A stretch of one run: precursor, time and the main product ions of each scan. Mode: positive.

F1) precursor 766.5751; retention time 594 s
```text
146.9832/1155
158.9645/1505
164.0102/2020
183.0925/1711
184.0746/10000
185.0817/2103
185.9977/1196
186.0846/1237
206.0132/1155
226.9546/5688
405.9259/1278
430.8901/1176
447.2661/1320
470.2315/1176
560.8498/1176
697.5260/1340
699.5568/1278
709.5171/1835
711.5328/1526
723.5454/1176
724.5142/1403
766.5782/3071
```

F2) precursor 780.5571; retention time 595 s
```text
158.9711/1858
184.0718/10000
193.1936/1892
226.9569/7705
238.1207/1993
295.3178/2263
336.9207/1926
361.2733/2974
372.1629/2162
385.2688/2196
387.2907/5674
388.3029/5068
392.2962/2568
439.8889/1926
443.9262/1993
446.3952/2028
566.8421/1892
721.4777/2668
722.4680/4526
723.4929/3853
746.3020/2196
780.5599/5947
```

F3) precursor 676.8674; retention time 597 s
```text
97.0649/1818
129.9896/2037
132.9635/2289
135.0023/3699
166.0645/1567
184.0741/10000
185.0796/1630
200.9523/4546
201.9603/2069
202.9939/1693
230.9402/2101
265.9635/2603
270.9811/2445
308.8978/1849
336.9266/2915
337.0063/1724
337.9358/1849
338.9527/1505
362.9410/2289
450.9016/1849
535.8531/1473
619.2303/1755
```

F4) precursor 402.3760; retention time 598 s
```text
105.0773/2106
117.0591/2007
119.0833/1776
123.0423/1776
124.1197/2236
129.9889/4014
130.0627/1514
132.0848/1974
132.9980/2106
137.9877/1481
147.1038/1217
149.9928/1875
150.0911/10000
151.0942/2106
156.0413/1875
196.9210/1481
200.9547/1250
265.1348/1809
283.2730/1349
287.1767/1349
384.3747/1677
402.3741/4211
```

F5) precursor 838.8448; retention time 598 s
```text
120.9627/1471
158.9655/1912
184.0746/2854
226.9550/4148
228.9589/1676
294.9317/1676
354.8988/1853
362.9258/10000
430.9149/5088
467.5251/1617
476.3927/1794
498.9043/3560
566.8885/3206
570.8102/1530
652.6527/1676
654.6014/1559
711.5452/1676
769.6169/2206
770.5927/2029
777.5862/1588
835.6299/3206
836.6146/2734
```

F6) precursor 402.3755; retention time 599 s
```text
91.0531/3826
105.0684/2458
122.9120/1584
129.9866/6118
132.0838/2458
133.9038/1748
135.0786/1968
136.1122/2842
150.0488/1476
150.0901/10000
158.9635/3005
189.8363/1366
197.9697/2732
200.9490/3442
225.1100/984
253.0996/2186
317.1440/492
331.2330/2350
344.3307/2350
348.1822/2076
402.3718/2076
```

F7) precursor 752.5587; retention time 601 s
```text
119.0876/3955
120.9657/5605
137.1357/6045
151.1552/4011
164.0089/7090
184.0741/6704
226.9504/5825
307.3008/5166
361.2749/9287
362.2761/4944
363.2995/8516
392.2939/5166
441.2608/3955
609.5253/3901
611.5162/3735
648.8754/3845
707.5076/5220
709.3949/7090
709.5233/10000
710.5032/3625
749.6237/3955
752.5591/3845
```

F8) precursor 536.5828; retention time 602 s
```text
129.9881/2039
158.9657/1332
200.9518/1494
227.9527/1332
253.8949/1114
265.9638/1631
284.2937/1603
285.2912/1114
329.2367/1332
381.3606/1305
385.9019/1114
451.4004/1087
456.8204/842
458.3871/1740
469.3299/1820
471.3458/1005
479.5516/1332
495.2898/870
518.2947/870
533.3499/1114
533.3866/870
536.5798/10000
```

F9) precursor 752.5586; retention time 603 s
```text
120.9684/2659
137.1311/2620
147.0483/2421
149.1360/2620
158.9610/3850
164.0083/5317
173.1346/2460
203.2038/2421
231.1973/2698
337.2753/4644
339.2913/2817
361.2762/10000
362.2772/3611
363.2869/3650
381.3001/2421
392.2898/3015
500.9843/2817
543.8064/2976
613.5626/3650
707.4962/3254
709.3774/2778
750.5456/3809
```

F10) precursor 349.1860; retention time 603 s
```text
184.0837/2246
228.0398/2379
262.2570/3613
263.2553/1718
306.2207/1630
347.3583/3040
349.1844/10000
```

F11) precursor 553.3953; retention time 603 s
```text
158.9660/1309
200.9575/1055
231.9060/1076
263.2020/907
282.3216/1287
283.3214/1076
307.1129/1118
313.1852/10000
315.1800/992
336.9312/949
351.0364/992
361.2028/1456
385.2024/928
424.3670/1097
424.8264/1160
469.3515/928
550.5427/1055
550.6339/3713
551.3275/1434
551.3638/2025
551.6342/4641
553.3923/3354
```

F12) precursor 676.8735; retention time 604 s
```text
129.9878/1282
137.1101/1382
148.9586/1407
184.0736/10000
200.9531/3167
201.9462/1432
226.9514/6484
245.0746/1130
253.1344/1533
268.9496/1181
269.9657/1206
270.9824/2386
320.8764/1658
336.9277/3794
362.9296/1356
496.5529/1181
497.7955/1130
510.8817/1558
521.2213/1885
524.2609/1156
646.8036/1105
674.8069/1382
```

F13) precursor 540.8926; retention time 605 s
```text
129.9894/1708
130.9972/1552
135.0023/931
158.9674/1863
198.9509/1064
200.9519/10000
203.1357/1287
216.9235/953
225.0742/1108
226.9498/975
264.2767/1486
265.1056/1375
268.9529/1131
269.8578/1263
282.3173/975
339.3816/1175
380.3442/1708
441.2173/953
485.2691/1153
490.8485/1331
538.3207/931
538.5943/1885
```

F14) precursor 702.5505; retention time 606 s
```text
123.1173/840
158.9650/2668
184.0740/7163
185.0757/1206
185.1843/926
200.9518/1060
226.9521/9048
227.9539/853
261.2571/1547
279.2688/3350
281.2849/999
339.2922/10000
340.2938/3909
341.2958/938
362.9273/3704
364.2673/2461
364.9343/840
430.9159/1011
438.2949/865
522.5264/2583
540.5428/1292
541.5400/938
```

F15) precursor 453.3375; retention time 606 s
```text
132.9934/2334
150.1342/1671
162.9478/1247
187.0371/10000
187.2021/451
205.0435/1114
235.1419/1353
238.1238/1194
269.1357/1008
286.8834/1671
295.1947/1141
300.8775/1300
318.2117/849
322.8509/1379
385.1759/1353
385.3040/1194
386.1873/1088
393.2395/1353
413.2690/981
438.3459/1167
450.7452/1114
451.2439/1326
```

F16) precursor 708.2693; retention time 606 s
```text
158.9660/646
216.9353/659
249.1573/870
275.1603/672
286.9812/698
314.2162/856
337.0355/790
340.3018/724
378.9160/844
393.8594/632
443.9262/844
458.8389/804
506.5411/909
522.8218/870
549.8705/712
606.9062/619
663.4196/764
667.2449/10000
668.2448/2700
669.2363/4045
670.2386/2042
705.4243/738
```

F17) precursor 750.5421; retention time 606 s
```text
120.9679/2058
135.0023/1884
164.0094/2812
184.0755/10000
185.0814/1942
186.0753/2319
226.9533/3855
361.2771/6118
367.9249/2000
411.3394/2145
414.1956/1826
565.5682/1884
609.5443/2377
668.2337/3796
669.2477/1884
707.5077/2174
708.4937/2319
708.5267/2406
709.3964/2174
711.4095/2551
747.5114/2377
750.5435/3623
```

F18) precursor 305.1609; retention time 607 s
```text
91.0525/10000
212.2410/9312
229.0839/1810
236.0430/3276
258.1461/517
305.1641/3362
```

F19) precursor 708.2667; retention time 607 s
```text
135.0069/2218
139.1263/3035
184.0756/3774
200.9511/2218
219.1364/2101
226.9524/4358
243.9418/2529
263.1262/2725
303.8953/2490
363.9199/2257
378.9136/2335
383.2362/2568
437.1877/2062
458.8304/1868
501.4388/1868
532.8950/2024
541.7802/2024
663.4657/2062
667.2407/10000
668.2458/4902
669.2471/5332
670.2451/3579
```

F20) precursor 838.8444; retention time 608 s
```text
103.0121/3149
128.9552/2600
146.9856/2849
158.9635/2600
184.0783/4700
192.9171/2649
200.9547/2849
226.9529/4900
294.9367/2600
362.9299/9951
382.2979/3301
412.3345/2549
430.9174/10000
431.9183/5000
433.9195/2600
498.9039/7451
502.8481/3101
769.6028/5552
770.6207/3401
772.5333/5552
773.5221/2849
791.5873/3049
```

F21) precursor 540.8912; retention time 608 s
```text
129.9884/2417
135.0045/2319
148.9854/897
158.9618/1793
174.9489/1423
200.9533/10000
222.9712/818
226.9525/1189
239.0768/1092
254.2946/955
258.1301/1033
282.3206/994
298.9267/1228
304.2701/1208
308.9117/955
339.2313/1404
343.2274/994
363.3203/1150
429.3258/858
464.5177/877
494.2539/916
523.8098/858
```

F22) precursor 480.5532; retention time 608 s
```text
133.8278/624
140.9611/654
189.0090/817
209.9543/714
213.1239/1010
224.9070/876
228.2713/624
240.9174/728
242.2863/624
263.1617/773
270.3190/787
271.3179/1010
280.1279/654
284.8745/773
340.8754/728
394.2466/698
411.3160/1322
430.8571/951
432.2007/684
478.4365/892
478.5315/1678
480.5575/10000
```

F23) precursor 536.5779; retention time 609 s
```text
128.9529/1871
129.9856/2245
130.9881/1973
158.9635/1497
197.9778/1769
200.9490/1565
211.0892/1666
226.9498/1803
250.0629/1837
251.1908/1735
265.9845/1428
266.9624/1735
267.9812/1666
282.2903/1428
285.2979/2075
296.3276/1666
362.8548/1394
366.1176/1803
409.3293/1361
470.3307/1428
521.6212/2211
536.5767/10000
```

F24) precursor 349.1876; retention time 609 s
```text
141.0909/3901
184.0774/3538
186.1362/3232
226.0396/2622
331.1534/3416
333.1773/3416
349.1856/10000
```

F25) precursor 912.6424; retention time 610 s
```text
158.9560/1731
226.9534/2917
283.0186/1987
362.9183/1794
472.9153/2051
500.8418/1731
505.0954/1410
506.8547/1603
574.5565/1410
575.1454/1763
598.7800/1987
634.8986/1699
638.5596/1443
645.4327/1731
704.8824/1987
753.2556/1827
772.5084/1731
780.5469/1859
784.7450/1731
806.6104/2051
909.5532/1923
912.6481/10000
```

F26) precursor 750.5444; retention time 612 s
```text
158.9635/2712
184.0756/2925
226.9525/4341
271.9739/1392
308.3314/1840
336.9295/1415
361.2737/2240
363.2823/1344
392.2981/2217
407.9413/1415
420.8836/1368
531.0084/1510
611.6024/1533
673.8405/1486
710.4308/1792
711.3735/1556
746.5092/2949
746.5917/1769
747.5241/2878
748.5132/1486
748.6352/2194
750.5519/10000
```

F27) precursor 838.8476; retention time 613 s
```text
158.9635/3250
184.0750/3140
197.9753/2058
208.0042/2094
226.9525/10000
227.9517/2202
270.9902/2744
294.9468/2094
362.9283/8125
379.2028/2094
430.9177/8555
431.9289/2274
434.8943/2311
499.9124/2058
594.7739/2166
614.7860/2346
631.7733/2202
638.7859/2239
710.5424/2274
772.5210/2383
774.5922/2094
835.6565/2021
```

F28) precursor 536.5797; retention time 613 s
```text
129.9866/1626
140.9633/1927
158.9635/1626
200.9575/2500
221.9708/2198
222.9207/2620
243.9418/2289
249.9212/1265
264.9242/1506
284.2903/1355
315.1942/1716
319.1924/1355
338.7659/1536
385.1906/1355
448.8542/1626
505.2564/1265
514.4417/1506
533.4667/2710
534.3109/1716
534.3799/1687
534.4803/1536
536.5803/10000
```

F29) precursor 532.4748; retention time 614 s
```text
135.0035/1069
150.1244/1141
158.9660/1890
195.0042/1248
197.0746/945
200.9524/820
221.1177/1177
227.9587/856
240.9205/784
262.9035/1158
329.0092/891
336.0789/767
365.2309/998
374.9247/838
377.2868/767
390.3559/963
406.8911/1194
529.3412/1141
529.3766/820
529.4319/802
530.5269/820
532.4747/10000
```

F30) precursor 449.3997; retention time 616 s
```text
107.9728/3284
135.0000/4670
140.9586/3796
151.1356/4453
158.9666/10000
179.0662/3357
200.9459/4014
243.9542/4963
329.2439/2847
381.2878/3357
382.3056/3577
389.3303/5254
407.3305/2117
447.2029/3940
447.3480/3140
```

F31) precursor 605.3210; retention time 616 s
```text
129.9856/2489
147.1159/4768
158.9630/3967
193.0387/4683
200.9527/10000
215.0866/2869
215.1411/5908
223.0579/2573
224.0542/2279
226.9499/8311
241.0663/2279
265.9611/6836
272.2134/2786
279.1172/8989
280.1164/2786
297.1292/2659
335.1743/8608
361.1007/3672
373.3118/2236
402.8483/2236
423.8178/2279
605.3204/3501
```

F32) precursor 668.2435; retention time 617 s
```text
136.1122/6113
150.1268/5000
200.9527/6758
226.9532/8521
229.2014/5093
267.0762/4907
275.0844/6387
279.1860/4536
338.9198/5278
362.9190/5000
364.9267/4907
366.8949/4536
394.8870/4722
396.9462/4814
447.9052/6665
463.1375/7686
463.1975/4814
466.2264/4722
532.4769/4443
533.4739/10000
665.4631/5928
668.2393/4353
```

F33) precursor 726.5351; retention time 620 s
```text
112.0481/619
119.0862/10000
120.0888/1203
129.0553/789
158.9660/571
164.0123/1081
279.2716/714
339.2923/1257
395.3173/585
413.3304/1251
417.2430/544
540.4706/646
541.4821/585
547.3973/809
664.4748/1027
665.4761/789
681.4825/3074
682.4851/1414
685.4440/741
723.5525/992
724.5350/1210
726.5339/693
```

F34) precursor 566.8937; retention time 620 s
```text
129.9901/552
158.9649/4360
160.9722/584
193.0857/584
195.0987/552
224.9100/541
224.9428/595
226.9538/10000
227.9579/1104
228.9544/574
254.0535/606
255.1682/649
300.9106/1061
304.8536/563
312.3291/833
321.1331/552
407.2502/627
499.1552/574
522.6398/704
564.4234/638
564.5983/606
565.3410/574
```

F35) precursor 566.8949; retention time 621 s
```text
90.9753/636
158.9640/4915
159.9739/648
174.9410/819
195.1042/636
224.9906/648
226.9527/10000
227.9518/758
228.9604/611
245.1151/648
252.9698/697
278.9899/709
282.2772/599
283.2644/795
292.3090/844
294.9349/782
307.1199/611
397.9619/673
412.2254/623
497.3668/770
523.2279/1125
564.4706/844
```

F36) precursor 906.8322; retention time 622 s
```text
225.0712/3301
226.9513/8999
244.2341/2500
326.0629/3101
328.1254/2900
362.9282/8452
363.9333/2949
375.9505/2450
394.8751/2549
430.9181/7300
456.8246/2450
463.2104/2649
465.3864/2600
466.3889/2350
475.4245/2800
498.9095/10000
566.8969/2600
738.8179/2350
764.7917/2450
776.7484/2450
797.6033/3000
818.6209/2749
```

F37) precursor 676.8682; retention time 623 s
```text
135.0027/2212
184.0750/4031
185.0733/1666
200.9539/10000
226.9550/4485
235.1419/1545
249.1636/1758
265.1024/1758
265.2612/1576
265.9655/2455
270.9825/2394
294.9417/1909
313.2750/1515
326.9008/1666
336.9272/7119
341.1290/1909
364.8887/1515
404.9201/2303
475.3291/2303
528.8322/1697
570.0592/1576
616.1537/1637
```

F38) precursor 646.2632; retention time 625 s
```text
158.9711/2791
200.9434/2683
226.2222/2421
226.9607/3369
228.9574/2737
230.9281/2632
240.9174/3105
244.8845/3105
291.2314/3105
306.0083/3315
309.0027/2737
337.1890/3369
356.1597/2578
362.9372/3105
394.2386/2842
398.8785/3264
402.4010/2527
435.8909/2473
497.2628/2683
602.5651/2683
643.5885/2896
646.2665/10000
```

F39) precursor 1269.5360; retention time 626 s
```text
145.9619/480
158.9761/461
226.9532/489
389.1458/414
430.9273/546
646.2646/10000
646.5202/489
647.2667/3359
647.5670/499
647.6238/423
648.2596/1232
648.5386/461
649.2659/696
651.0369/452
723.5622/414
745.8182/405
756.9634/442
886.7229/489
907.1368/489
1040.7040/433
```

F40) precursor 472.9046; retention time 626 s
```text
116.0514/2404
129.9856/2186
135.0028/5958
136.0077/2186
158.9660/2349
173.1137/3060
200.9533/10000
265.9715/3825
305.1595/2623
306.9490/2459
327.0843/2022
335.3022/2404
353.2585/3280
361.1953/2241
410.3486/2733
417.2227/2623
431.3157/2296
451.7091/2349
471.3237/2404
471.3323/2241
471.3539/2241
471.3709/4317
```

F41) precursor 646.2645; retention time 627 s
```text
200.9518/5591
249.1479/4067
265.9748/4407
282.1434/6187
289.1633/4321
307.0641/4832
312.8735/4067
321.2401/3813
336.9222/5933
371.1500/4153
378.0952/3813
444.8786/3728
455.0483/4067
474.9517/3982
562.6140/4321
579.5496/3728
581.5396/3645
606.2739/3813
614.3322/4153
638.7910/4407
644.5280/5083
646.2593/10000
```

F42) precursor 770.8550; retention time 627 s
```text
120.9693/1292
121.1050/1417
150.1317/1146
158.9608/1312
183.0956/2063
184.0756/7812
210.9793/1166
226.9531/7959
294.9487/2063
362.9298/10000
363.9237/2208
364.9419/1625
369.8935/1146
430.9146/3875
498.9086/1166
522.8036/1312
566.9023/1792
585.5444/1917
630.5755/1292
712.5383/1395
768.3569/1354
768.5839/1937
```

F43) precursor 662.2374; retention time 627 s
```text
123.0445/5283
135.0092/8765
158.9597/7192
174.9454/5732
184.0702/5508
216.9235/5508
221.0259/5396
226.9485/10000
235.0504/7417
261.0513/5732
265.9570/7754
268.0887/5732
291.1261/5059
307.1792/5508
311.1475/6406
311.2949/4944
320.9762/6406
388.8593/6294
467.2239/5396
510.5616/5283
628.9202/5059
660.4778/5957
```

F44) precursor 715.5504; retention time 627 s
```text
121.1050/1411
184.0945/1260
189.0556/1234
226.9561/7808
242.9264/2468
270.9861/1335
325.2656/1234
381.3023/1335
382.3134/1511
404.9201/1411
450.9480/1461
478.8502/1940
488.8575/1461
498.8440/1260
602.5748/1738
639.2387/1310
647.5637/10000
648.5641/6978
649.4180/1234
649.5813/2115
650.5698/1763
712.4305/1461
```

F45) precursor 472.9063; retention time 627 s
```text
129.9889/1958
135.0000/2250
150.1318/3125
158.9686/1833
175.9348/2250
200.9561/10000
201.9575/2250
226.9511/2542
227.9557/1875
239.9608/2208
265.9683/3625
268.9497/2000
270.9790/3333
336.9295/1875
343.1242/2167
398.8835/2250
424.1375/2042
470.2789/2250
470.7840/2333
471.2462/2666
471.3354/2708
471.3799/1958
```

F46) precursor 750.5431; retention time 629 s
```text
164.0115/7290
164.0497/3611
184.0770/6597
226.9554/4167
237.1420/3611
269.2239/3682
337.2767/4443
480.5501/4583
526.8066/4792
560.8922/3682
605.5587/6040
607.4996/3818
609.5419/3682
707.5121/4932
709.3586/6460
709.3983/5137
709.5399/4236
710.3900/5068
711.3741/8540
747.5182/10000
747.8536/4167
750.5360/4097
```

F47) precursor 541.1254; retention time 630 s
```text
129.9868/2489
135.0040/4800
136.0061/5469
147.0025/4045
197.9780/1912
200.9529/7334
209.0872/1866
223.0484/2134
230.9281/3110
270.9821/2134
281.1948/1912
282.6986/2489
300.8947/2444
301.0674/2089
317.0873/2267
338.2459/1866
340.0895/2489
346.9837/2045
413.2524/1866
508.2671/1866
538.5684/2089
541.1299/10000
```

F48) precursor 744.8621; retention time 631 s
```text
174.1443/3118
184.0731/10000
200.9535/5591
226.9552/8013
228.9483/2795
243.0226/3225
263.1552/2903
270.9773/6772
271.9673/3010
277.9603/3279
336.9276/3494
337.9203/2849
362.9324/6074
366.8949/2957
401.9341/3440
404.9189/5645
406.9571/2903
472.9240/4087
515.8962/3118
543.3424/3225
603.5447/3440
698.7612/2957
```

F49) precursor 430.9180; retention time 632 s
```text
90.9802/1309
120.9868/1031
158.9646/10000
158.9987/585
159.9764/1421
160.9722/1727
165.0862/1923
209.0843/836
210.1014/752
226.9518/4038
227.9557/2340
257.1079/864
311.3019/1086
312.3000/1309
345.2768/1086
348.2156/864
359.2575/1532
362.2437/1393
388.1610/1003
429.3254/2034
```

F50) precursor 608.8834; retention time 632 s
```text
121.1007/1694
123.1195/2126
129.9869/2590
135.0069/3057
151.0720/1860
158.9635/5015
197.9865/1927
200.9556/10000
223.0930/1960
226.9542/3821
249.2547/1727
255.2254/1727
265.9637/2725
270.9793/2957
297.0441/1827
298.9164/1960
329.1428/1893
379.9278/1760
472.9932/1727
605.4264/1760
606.4356/1794
606.8915/1661
```

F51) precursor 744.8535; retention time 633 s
```text
158.9623/2208
183.0941/4893
184.0741/10000
200.9584/4458
217.0965/2164
226.9526/3247
242.9295/2642
257.0824/2424
265.9596/2251
266.9754/4631
268.9379/2727
270.9814/3030
292.1763/2424
333.9116/2771
336.9287/8140
381.2946/2338
401.9330/2380
404.9227/4373
406.9664/4026
469.9399/2598
540.4778/2380
605.5529/2944
```

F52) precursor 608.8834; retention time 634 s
```text
135.0020/1805
163.0825/1940
179.0722/2040
197.9740/2107
200.9536/10000
201.1974/1840
226.9545/3914
232.9042/1705
256.9612/2207
270.9731/1907
322.2039/2040
327.0195/2576
336.9301/2140
338.9381/1907
381.1469/1907
406.2347/1705
475.3508/1705
511.5702/1740
543.3610/1907
605.4264/2507
606.4895/2408
606.5777/2241
```

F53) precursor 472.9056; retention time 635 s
```text
123.0445/3181
130.9881/2773
132.9704/2410
135.0068/6499
158.9660/2410
171.0070/2954
200.9561/10000
202.9991/2500
217.0995/2546
223.1198/2410
225.1041/3044
238.0071/2410
238.1545/2318
252.1759/2500
271.1245/2181
305.1455/2910
312.8770/2817
336.9149/2136
341.1437/2590
343.1758/2637
382.1967/2681
471.3597/2910
```

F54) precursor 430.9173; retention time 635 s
```text
90.9793/1454
121.0590/1403
123.0416/1556
137.0961/1428
158.9640/10000
159.9688/1224
164.0956/1403
165.0851/2474
177.0956/1224
191.1052/1353
195.0959/1454
205.0863/1735
209.0901/2423
212.9757/1608
219.1452/1327
226.9512/5483
227.9604/1582
257.1526/1353
295.0956/1683
429.1650/1582
429.2264/1224
429.3196/1683
```

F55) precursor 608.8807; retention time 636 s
```text
137.0542/1923
151.1499/1891
158.9626/3044
197.9780/1666
200.9559/10000
201.9490/1666
226.9556/4905
242.2878/1763
251.1328/2693
254.2883/1987
265.9650/3430
268.9346/1731
268.9660/1699
269.9395/1666
270.9771/1731
283.2678/1666
286.1827/2019
331.2258/1891
336.9283/3237
338.8502/1923
374.9324/2115
606.5140/1763
```

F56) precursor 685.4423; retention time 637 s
```text
177.0929/2307
200.9518/1748
203.0648/2273
218.9331/1643
226.9442/1714
251.1624/1748
265.1478/1853
276.9326/1748
289.1870/2203
326.9116/2098
339.0370/2238
347.2210/1958
351.1930/1643
475.4159/2098
481.2528/2412
616.3464/1923
619.4606/2448
640.7391/1783
683.4446/2622
683.5380/1678
683.6225/1714
685.4356/10000
```

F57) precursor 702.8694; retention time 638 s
```text
150.1268/595
184.0740/1899
200.9462/696
226.9540/10000
227.9514/663
255.9317/809
263.1617/663
288.1083/753
294.9381/1349
310.1407/696
311.2739/820
335.2148/607
339.2938/1202
340.2954/1157
340.9012/629
362.9300/1921
429.2722/618
430.9132/1270
521.9349/595
561.5334/731
640.5527/640
641.5655/640
```

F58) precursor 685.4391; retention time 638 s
```text
133.0599/2305
156.1407/2435
158.9611/2174
159.0388/2261
178.0928/2174
181.0799/2610
207.0919/2566
275.1636/2435
291.1635/2305
294.9383/2217
324.1431/2347
336.9186/2566
362.2664/2305
364.2579/2174
371.1769/2130
387.9179/2739
402.1935/2522
433.9734/2305
549.1007/2305
639.5205/2478
683.3643/3347
685.4368/10000
```

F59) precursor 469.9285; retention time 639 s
```text
129.9873/9473
139.0347/3354
158.9632/6841
180.0716/2896
197.0187/3157
197.9753/2764
199.1335/3552
200.9620/10000
204.1070/3684
209.0815/2764
220.9549/3948
226.9592/3948
247.7926/2961
251.1309/2961
255.1205/2764
263.1520/3093
265.9715/2961
278.1428/3223
330.1871/3618
362.2892/3750
412.9895/3157
467.5466/2961
```

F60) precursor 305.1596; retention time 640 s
```text
91.0550/4080
174.1233/2896
212.2410/6709
253.1186/395
276.1284/3750
289.1836/3157
303.1498/3027
305.1578/10000
```

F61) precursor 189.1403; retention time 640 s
```text
94.0687/2000
104.0550/2245
106.9042/2081
117.0720/1796
134.0962/10000
135.1017/1837
146.0931/2245
149.1213/3184
150.1239/3225
152.1380/2245
158.0840/1877
160.1101/1959
172.1070/898
173.1189/1837
174.1076/1755
```

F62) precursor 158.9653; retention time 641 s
```text
106.0681/3757
130.0627/2013
131.0588/2686
133.0737/3154
141.0720/2416
144.0805/4766
145.0760/3088
146.0846/10000
156.0835/3892
```

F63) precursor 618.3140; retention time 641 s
```text
150.1317/4065
158.9610/2922
226.9466/2238
259.0871/2329
307.1478/2146
309.2686/2649
313.1728/2101
315.0611/2649
328.1470/2693
333.0671/4155
352.8958/2329
449.2886/2329
521.2259/8354
522.2322/6851
523.2266/10000
530.8418/2238
547.4604/3152
561.4014/2101
577.2999/2146
597.3199/2329
616.4679/2969
616.5272/2693
```

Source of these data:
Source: Homo sapiens
Instrument: maXis
Sample: clinical group: cystic fibrosis; material: sputum; method: maXis qTOF, positive mode; extract: ethyl acetate then methanol
Title: 4y longitudinal
Repository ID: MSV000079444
